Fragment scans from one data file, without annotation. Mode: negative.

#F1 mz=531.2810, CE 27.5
0-8%	85.0282 / 119.0339 / 125.0233 / 251.0766
8-33%	73.0282 / 113.0233 / 131.0340 / 191.0554 / 531.2811
33-100%	59.0125 / 71.0125 / 89.0232 / 99.0076 / 101.0232 / 149.0446

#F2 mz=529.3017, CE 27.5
0-8%	72.9918 / 89.0233 / 95.0128 / 175.0241 / 249.0619 / 255.2321 / 293.2129
8-33%	59.0125 / 71.0125 / 75.0074 / 85.0282 / 87.0075 / 99.0076 / 267.0720 / 280.2366
33-100%	113.0233 / 279.2329 / 529.3016

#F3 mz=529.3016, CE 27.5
0-8%	59.0125 / 71.0125 / 101.0232
8-33%	113.0961 / 253.0925 / 294.2155
33-100%	293.2121

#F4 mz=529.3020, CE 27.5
0-8%	59.0125 / 71.0125 / 101.0231
8-33%	113.0960 / 253.0926 / 294.2154
33-100%	293.2121

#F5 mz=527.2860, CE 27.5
0-8%	57.0332 / 72.9918 / 87.0074 / 89.0232 / 95.0127 / 175.0248 / 278.2201 / 291.1968
8-33%	59.0125 / 71.0125 / 75.0075 / 85.0283 / 99.0076 / 249.0615 / 267.0715
33-100%	113.0233 / 277.2172 / 527.2864

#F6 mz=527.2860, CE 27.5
0-8%	57.0332 / 59.0125 / 125.0961
8-33%	253.0926 / 292.1999
33-100%	291.1966

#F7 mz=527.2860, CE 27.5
0-8%	59.0125 / 71.0125 / 101.0232 / 111.0804 / 527.2856
8-33%	253.0927 / 292.1999
33-100%	291.1966

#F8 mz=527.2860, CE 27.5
0-8%	59.0125 / 71.0125 / 101.0232 / 121.1011 / 125.0961
8-33%	185.1176 / 253.0925 / 292.1998
33-100%	291.1964

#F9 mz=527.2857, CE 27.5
0-8%	59.0125 / 101.0232 / 165.1276 / 247.2065
8-33%	253.0926 / 292.1999
33-100%	291.1965

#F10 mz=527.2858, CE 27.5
0-8%	59.0125 / 71.0126 / 101.0232 / 121.1012 / 125.0962
8-33%	185.1176 / 253.0925 / 292.2001
33-100%	291.1966

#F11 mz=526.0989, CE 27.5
0-8%	227.0346 / 325.0352 / 404.0702
8-33%	255.0296 / 284.0283 / 526.0990
33-100%	283.0247 / 403.0669

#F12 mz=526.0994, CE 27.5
0-8%	109.0285 / 215.0344 / 243.0298 / 283.0251 / 313.0354 / 332.0494 / 385.0567 / 508.0888
8-33%	258.0169 / 259.0245 / 271.0248 / 272.0323 / 273.0394 / 285.0404 / 302.0386 / 526.0990
33-100%	301.0353 / 331.0459

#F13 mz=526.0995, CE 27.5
0-8%	93.0333 / 149.0235 / 211.0396 / 227.0346 / 325.0350 / 389.0877 / 404.0702
8-33%	131.0129 / 175.0029 / 255.0294 / 284.0284 / 287.0558 / 311.0561 / 526.0994
33-100%	269.0455 / 283.0247 / 403.0670

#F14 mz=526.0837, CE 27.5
33-100%	97.0282 / 99.0071 / 111.0073 / 125.0236 / 137.0233 / 139.0030 / 151.0025 / 153.0181 / 162.0184 / 165.0181 / 167.0335 / 193.0133 / 206.0447 / 221.0084 / 287.0192 / 437.0713 / 508.0703 / 526.0893

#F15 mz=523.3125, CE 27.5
0-8%	73.0282 / 87.0076 / 113.0234 / 269.2120 / 288.2262
8-33%	59.0126 / 71.0126 / 80.9639 / 85.0282 / 101.0232 / 432.2685 / 450.2789
33-100%	287.2228 / 431.2648 / 449.2755

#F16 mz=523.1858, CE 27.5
0-8%	59.0126 / 78.9578 / 78.9846 / 85.0283 / 101.0232 / 122.9746 / 148.9907 / 152.9852
8-33%	71.0126 / 79.9561 / 94.9797 / 164.9855 / 225.0071 / 287.2223 / 431.2649 / 449.2758
33-100%	80.9639 / 523.1853

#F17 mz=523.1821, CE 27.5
8-33%	115.0389 / 129.0335 / 134.0366 / 146.0365 / 149.0598 / 150.0314 / 161.0598 / 163.0390 / 164.0471 / 219.0660 / 313.1084 / 331.1186 / 343.1187 / 361.1293 / 407.0976
33-100%	147.0442 / 165.0549 / 179.0707

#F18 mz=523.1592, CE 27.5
8-33%	61.9870 / 73.0282 / 83.0126 / 103.0388 / 113.0232 / 119.0341 / 125.0233 / 161.0446 / 163.0604 / 247.0820 / 307.1031
33-100%	59.0125 / 71.0125 / 85.0282 / 89.0232 / 101.0232 / 155.0259 / 361.2957

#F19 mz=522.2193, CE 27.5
33-100%	61.9870

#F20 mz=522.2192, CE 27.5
33-100%	61.9870

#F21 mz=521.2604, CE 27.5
0-8%	99.0076 / 103.0389 / 119.0339 / 121.0282 / 125.0231 / 163.0605
8-33%	73.0282 / 83.0126 / 85.0283 / 89.0231 / 113.0233 / 161.0446 / 462.2425
33-100%	59.0125 / 71.0125 / 101.0232 / 315.1812 / 461.2393

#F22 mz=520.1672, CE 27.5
33-100%	61.9870

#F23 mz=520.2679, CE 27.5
0-8%	96.9684 / 171.0055
8-33%	433.2358
33-100%	78.9577 / 152.9949

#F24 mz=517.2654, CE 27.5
0-8%	89.0232 / 161.0446
8-33%	71.0125 / 73.0281 / 101.0232 / 113.0234 / 171.1019
33-100%	59.0125

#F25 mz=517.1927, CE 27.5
0-8%	73.0282 / 85.0283 / 99.0076 / 113.0236 / 161.0445 / 205.1233 / 397.1498
8-33%	71.0125 / 89.0232 / 101.0233 / 149.0447 / 269.1033 / 415.1608
33-100%	59.0125

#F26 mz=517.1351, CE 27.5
0-8%	134.0364 / 136.0475 / 180.0375
33-100%	135.0441 / 179.0341

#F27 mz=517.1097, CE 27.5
8-33%	151.0024 / 190.0138 / 193.0135 / 206.0459 / 259.0237 / 271.0250 / 272.0321 / 287.0186 / 301.0350 / 317.0307 / 352.0673 / 358.0568 / 397.0681 / 427.0786 / 437.0724 / 477.0898 / 499.0970
33-100%	517.1097

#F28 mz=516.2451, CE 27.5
0-8%	111.0078
33-100%	61.9870

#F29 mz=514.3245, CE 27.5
33-100%	61.9870

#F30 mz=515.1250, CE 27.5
0-8%	85.0284 / 161.0446 / 173.0919
8-33%	59.0125 / 71.0125 / 73.0282 / 89.0230 / 93.0333 / 101.0231 / 111.0441 / 113.0232 / 119.0337 / 137.0234 / 142.9978 / 179.0550 / 342.1112
33-100%	173.0446 / 341.1087

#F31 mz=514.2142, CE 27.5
0-8%	59.0124
33-100%	61.9870

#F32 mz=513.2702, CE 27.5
0-8%	89.0231 / 101.0232 / 113.0233 / 247.2065 / 333.2078
8-33%	71.0125 / 165.1276 / 292.2001
33-100%	59.0125 / 291.1967

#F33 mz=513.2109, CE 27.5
0-8%	73.0284 / 99.0075 / 125.0232 / 149.0448 / 345.1919
8-33%	57.0332 / 61.9871 / 71.0126 / 85.0281 / 89.0231 / 99.0440 / 101.0232 / 113.0233 / 161.0446 / 478.2370
33-100%	59.0125 / 477.2340 / 513.2087

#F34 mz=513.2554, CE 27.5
0-8%	89.0231 / 99.0074 / 125.0233 / 163.0607 / 179.0340
8-33%	61.9870 / 73.0282 / 83.0126 / 85.0283 / 113.0233 / 161.0448 / 454.2360
33-100%	59.0125 / 71.0125 / 101.0233 / 307.1761 / 453.2338

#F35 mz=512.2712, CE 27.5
0-8%	449.2750
33-100%	61.9870

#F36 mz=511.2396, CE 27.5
0-8%	73.0281 / 85.0282 / 119.0339 / 144.1100
8-33%	59.0125 / 71.0125 / 89.0231 / 101.0232 / 103.0389 / 125.0233 / 163.0603 / 307.1034
33-100%	143.1067

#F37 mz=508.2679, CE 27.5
8-33%	96.9684 / 152.9949 / 171.0056
33-100%	78.9578 / 508.2679

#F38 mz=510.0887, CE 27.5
8-33%	109.0282 / 111.0075 / 125.0234 / 137.0234 / 141.0185 / 151.0026 / 153.0182 / 162.0186 / 165.0181 / 181.0134 / 193.0136 / 209.0085 / 259.0242 / 329.0509 / 477.0925
33-100%	437.0717 / 492.0755 / 510.0863

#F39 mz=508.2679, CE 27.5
0-8%	96.9684 / 160.0068
8-33%	152.9949 / 171.0056
33-100%	78.9578 / 508.2678

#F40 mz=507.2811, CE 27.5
0-8%	73.0282 / 83.0125 / 89.0232 / 99.0075 / 143.1068 / 303.2179 / 429.2485 / 448.2614 / 466.2749
8-33%	59.0125 / 71.0125 / 85.0282 / 101.0232 / 113.0233 / 285.2072 / 465.2703
33-100%	447.2598 / 507.2806

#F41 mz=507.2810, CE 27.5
0-8%	73.0283 / 448.2632
8-33%	71.0126 / 85.0282 / 89.0232 / 101.0233 / 113.0234 / 161.0446 / 345.1914 / 447.2601
33-100%	59.0125

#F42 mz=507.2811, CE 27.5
0-8%	101.0232 / 113.0233
8-33%	71.0126 / 85.0283 / 447.2599 / 465.2703
33-100%	59.0125 / 507.2810

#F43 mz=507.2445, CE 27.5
0-8%	183.1381 / 212.1370
8-33%	59.0125 / 253.0927
33-100%	211.1333

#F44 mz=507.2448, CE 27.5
0-8%	83.0126 / 119.0339 / 448.2622
8-33%	73.0282 / 85.0282 / 89.0232 / 101.0232 / 113.0233 / 161.0447 / 345.1919 / 447.2603 / 507.2503
33-100%	59.0125 / 71.0125

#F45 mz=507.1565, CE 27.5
0-8%	87.0074 / 105.0181
8-33%	75.0075
33-100%	165.0396

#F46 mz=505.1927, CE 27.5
0-8%	151.0383 / 191.0705 / 210.0844 / 445.1704
8-33%	161.0238 / 176.0469 / 179.0344 / 194.0578
33-100%	59.0125 / 209.0814

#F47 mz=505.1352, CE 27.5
0-8%	71.0126 / 133.0284 / 168.0375 / 505.1348
8-33%	59.0125 / 108.0205 / 122.0238 / 123.0441 / 132.0207 / 134.0363 / 160.0157 / 161.0235 / 193.0500 / 323.0772
33-100%	152.0105 / 167.0341 / 175.0393 / 337.0929

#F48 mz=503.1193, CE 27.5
0-8%	180.0376 / 341.0877
8-33%	133.0285 / 503.1203
33-100%	135.0442 / 161.0235 / 179.0342 / 323.0770

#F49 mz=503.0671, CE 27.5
33-100%	109.0281 / 111.0077 / 123.0078 / 125.0234 / 137.0232 / 139.0025 / 141.0183 / 151.0029 / 153.0186 / 154.9975 / 165.0184 / 181.0136 / 193.0131 / 209.0086 / 219.0293 / 235.0241 / 247.0246 / 275.0197

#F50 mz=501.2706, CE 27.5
33-100%	59.0125

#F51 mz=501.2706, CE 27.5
0-8%	71.0125 / 73.0282 / 101.0232
33-100%	59.0125

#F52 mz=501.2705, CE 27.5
0-8%	293.2120 / 312.2260 / 483.2598
8-33%	72.9918 / 115.0025 / 385.2598
33-100%	71.0125 / 311.2226

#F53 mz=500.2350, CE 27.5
33-100%	61.9870

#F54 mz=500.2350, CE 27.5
0-8%	59.0125
33-100%	61.9870

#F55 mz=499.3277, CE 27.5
8-33%	365.2699
33-100%	59.0125

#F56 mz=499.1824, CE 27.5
0-8%	73.0282 / 99.0076 / 101.0233 / 113.0233 / 149.0558 / 161.0449 / 164.0790
8-33%	59.0125 / 71.0125 / 457.1717 / 499.1819
33-100%	148.0520 / 163.0756

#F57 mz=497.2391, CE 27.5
0-8%	87.0075 / 173.0083
33-100%	111.0076

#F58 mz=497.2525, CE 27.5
0-8%	71.0126 / 99.0804 / 110.9842 / 127.1117 / 139.1121 / 183.1386
8-33%	59.0125 / 78.9578 / 171.1020 / 185.0210 / 229.1440 / 330.2362
33-100%	211.1334 / 329.2330 / 497.2538

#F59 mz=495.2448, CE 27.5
0-8%	55.0176 / 103.0388 / 119.0338 / 125.0235 / 163.0606
8-33%	73.0282 / 83.0125 / 89.0231 / 99.0075 / 113.0233 / 161.0447 / 436.2263
33-100%	59.0125 / 71.0125 / 85.0282 / 101.0232 / 289.1656 / 435.2235

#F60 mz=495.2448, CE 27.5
0-8%	55.0176 / 103.0388 / 119.0338 / 125.0235 / 163.0606
8-33%	73.0282 / 83.0125 / 89.0231 / 99.0075 / 113.0233 / 161.0447 / 436.2263
33-100%	59.0125 / 71.0125 / 85.0282 / 101.0232 / 289.1656 / 435.2235

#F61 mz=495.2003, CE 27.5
8-33%	57.0333 / 73.0281 / 85.0281 / 89.0228 / 97.0648 / 101.0234 / 113.0232 / 161.0454 / 166.0928 / 171.1013 / 327.2179 / 495.1930
33-100%	59.0125 / 61.9869 / 71.0127 / 78.9576 / 152.9950 / 223.1339

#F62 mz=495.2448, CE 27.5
8-33%	61.9870 / 73.0282 / 83.0124 / 85.0283 / 103.0391 / 113.0232 / 119.0341 / 152.0104 / 163.0604 / 167.0339 / 205.0714 / 436.2274
33-100%	59.0125 / 71.0125 / 89.0232 / 101.0232 / 289.1658 / 435.2228

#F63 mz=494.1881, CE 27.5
0-8%	85.0283 / 101.0234
8-33%	71.0125 / 345.1920
33-100%	59.0125 / 61.9870

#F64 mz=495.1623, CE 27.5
0-8%	61.9870 / 101.0232 / 162.0550 / 253.0977 / 495.1613
8-33%	59.0125 / 71.0125 / 89.0232 / 108.0443 / 136.0758 / 272.1119
33-100%	271.1086

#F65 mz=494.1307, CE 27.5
0-8%	109.0283 / 228.0425 / 255.0285 / 257.0432 / 271.0248 / 314.0382 / 316.0222 / 355.0446
8-33%	256.0369 / 284.0329 / 285.0403 / 343.0453 / 434.0817
33-100%	313.0353 / 433.0774

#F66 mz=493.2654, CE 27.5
0-8%	61.9871 / 72.9917 / 83.0490 / 143.0339 / 152.0101 / 317.0291 / 449.1994
8-33%	85.0281 / 101.0232 / 113.0232 / 119.0338 / 161.0447 / 179.0554 / 433.2429 / 451.3276
33-100%	59.0125 / 71.0125 / 89.0231

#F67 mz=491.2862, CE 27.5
0-8%	73.0282 / 85.0283 / 87.0074 / 89.0232 / 101.0232 / 113.0233 / 219.1022 / 237.1128 / 269.2118 / 288.2263 / 432.2681 / 450.2793
8-33%	59.0125 / 71.0125 / 431.2648
33-100%	287.2228 / 449.2753 / 491.2858

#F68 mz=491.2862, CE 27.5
0-8%	73.0283 / 83.0125 / 85.0284 / 87.0076 / 89.0232 / 101.0231 / 113.0235 / 237.1133 / 269.2115 / 288.2263 / 432.2680 / 450.2773
8-33%	59.0125 / 71.0125 / 431.2648
33-100%	287.2227 / 449.2755 / 491.2860

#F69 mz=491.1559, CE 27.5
0-8%	108.0205 / 136.0156
33-100%	59.0125 / 227.0709

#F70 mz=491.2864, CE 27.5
0-8%	83.0125 / 288.2271 / 450.2787
8-33%	59.0125 / 73.0282 / 85.0283 / 87.0076 / 101.0232 / 113.0233 / 161.0446 / 269.2125 / 329.2131 / 432.2686
33-100%	71.0126 / 287.2228 / 431.2649 / 449.2755 / 491.2859

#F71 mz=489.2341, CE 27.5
0-8%	287.0202 / 387.2018
33-100%	59.0125

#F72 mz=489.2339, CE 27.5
0-8%	73.0283 / 369.1918 / 387.2018
8-33%	71.0125 / 101.0232
33-100%	59.0125

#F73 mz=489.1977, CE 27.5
0-8%	83.0126 / 89.0232 / 113.0232 / 369.1923
8-33%	71.0125 / 73.0282 / 85.0282 / 101.0232 / 161.0446 / 283.1184 / 429.1743
33-100%	59.0125

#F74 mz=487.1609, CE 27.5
0-8%	145.0653 / 205.0865 / 325.1080 / 339.1242 / 487.1654
8-33%	59.0125 / 93.0333 / 117.0335 / 161.0235 / 273.0769 / 368.1219 / 397.1293
33-100%	367.1185

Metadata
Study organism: Bombax ceiba
MS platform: Q Exactive
Data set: Reference metabolome of Bombax ceiba, several tissues, redundant spectra removed
